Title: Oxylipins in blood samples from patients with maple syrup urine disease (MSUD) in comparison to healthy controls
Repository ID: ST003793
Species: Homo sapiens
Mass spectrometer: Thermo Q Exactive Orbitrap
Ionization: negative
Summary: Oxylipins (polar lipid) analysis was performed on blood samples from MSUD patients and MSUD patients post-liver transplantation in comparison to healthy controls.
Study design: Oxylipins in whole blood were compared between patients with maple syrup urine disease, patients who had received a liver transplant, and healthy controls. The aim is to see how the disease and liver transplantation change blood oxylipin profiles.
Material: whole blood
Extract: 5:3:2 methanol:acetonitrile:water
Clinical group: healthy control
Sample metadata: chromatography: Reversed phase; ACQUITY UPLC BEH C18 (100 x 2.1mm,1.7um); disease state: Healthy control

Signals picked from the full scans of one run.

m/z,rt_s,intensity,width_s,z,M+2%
255.197,230,3.3e5,3,1,-
490.258,230,1.5e5,3,1,-
379.249,231,2.4e5,3,1,-
538.279,231,1.3e5,6,1,-
345.211,231,1.1e5,2,-,-
351.218,231,5.1e5,4,1,-
223.134,231,4.2e5,2,1,-
289.106,231,3.2e5,2,1,-
167.143,231,3.2e5,2,1,-
335.112,231,2.7e5,2,-,-
357.093,231,1.1e5,2,-,-
279.121,231,9.7e4,3,-,-
179.143,231,5.5e4,2,-,-
463.166,231,1.9e5,3,1,-
542.289,231,1.4e5,9,1,-
494.289,232,4.0e5,3,1,-
241.144,232,1.5e5,5,-,-
413.197,232,1.2e5,5,1,-
209.154,232,5.4e4,30,-,-
657.391,232,5.2e4,5,-,-
327.164,232,5.1e4,4,-,-
225.149,232,1.3e5,5,-,-
496.094,232,1.3e5,2,1,65
540.273,232,1.2e5,5,1,-
507.156,232,1.1e5,2,-,-
556.268,232,5.7e4,3,-,-
347.163,233,1.3e5,3,-,-
604.326,233,8.5e4,3,1,-
297.125,233,6.1e4,2,-,-
476.278,233,2.0e5,3,1,-
483.154,233,7.8e4,4,-,-
355.168,233,7.1e4,2,-,-
697.409,233,6.9e4,2,-,-
360.193,233,6.4e4,3,-,-
499.173,233,5.6e4,2,-,-
466.308,234,1.1e5,36,-,-
495.333,234,1.0e5,3,-,-
241.072,234,4.2e5,20,-,-
447.198,234,1.3e5,3,-,-
493.280,234,1.0e5,3,-,-
441.181,234,5.7e4,3,-,-
369.183,234,5.2e4,5,-,-
325.202,234,1.2e5,3,-,-
518.290,234,1.2e5,2,-,-
509.334,234,9.9e4,3,1,-
482.295,234,7.7e4,2,1,-
725.427,234,7.0e4,3,1,-
347.199,234,6.3e4,8,-,-
193.123,234,6.2e4,2,-,-
621.328,235,4.2e5,2,1,8
371.280,235,2.5e5,6,1,-
249.149,235,1.6e5,3,-,-
345.211,235,9.8e4,3,-,-
584.260,235,7.9e4,3,-,-
366.960,235,5.8e4,3,-,-
201.076,235,5.3e4,10,-,-
167.107,235,3.6e5,2,1,-
241.181,235,1.2e5,16,-,-
337.133,235,1.1e5,2,-,-
401.149,235,6.2e4,2,-,-
474.880,235,5.4e4,3,-,-
271.192,236,3.1e5,3,1,-
283.192,236,2.7e5,5,1,-
266.104,236,1.7e5,3,-,-
156.980,236,1.6e5,211,-,-
279.197,236,6.6e4,2,-,-
529.206,236,5.1e4,2,-,-
507.224,237,3.5e5,3,1,-
484.268,237,1.2e5,2,-,-
540.294,237,6.9e4,8,1,-
582.342,237,2.4e5,2,1,-
396.971,237,1.9e5,3,1,62
473.275,237,5.4e4,3,-,-
480.310,238,1.1e5,3,1,-
390.067,238,8.3e4,2,-,-
277.217,238,7.6e4,2,-,-
611.251,238,7.1e4,4,1,-
187.082,238,7.0e4,128,-,-
143.010,238,6.7e4,160,-,-
307.192,238,6.6e4,8,-,-
466.319,238,5.6e4,2,-,-
392.064,238,5.1e4,2,-,-
227.201,238,4.3e5,2,1,-
159.975,238,3.5e5,215,-,-
295.191,238,1.9e5,4,1,-
484.289,238,1.5e5,2,-,-
476.278,238,1.4e5,3,1,-
144.102,238,8.6e4,2,-,-
188.092,238,8.0e4,2,-,-
263.129,238,6.8e4,3,-,-
363.254,238,6.7e4,3,-,-
382.956,238,3.6e5,3,1,66
416.302,238,3.5e5,2,1,-
403.210,238,7.3e4,7,-,-
359.223,238,6.1e4,8,-,-
273.207,238,5.8e4,2,-,-
372.312,238,5.3e4,2,-,-
562.277,239,1.6e5,3,1,-
323.223,239,7.8e4,6,-,-
546.282,239,7.8e4,3,-,-
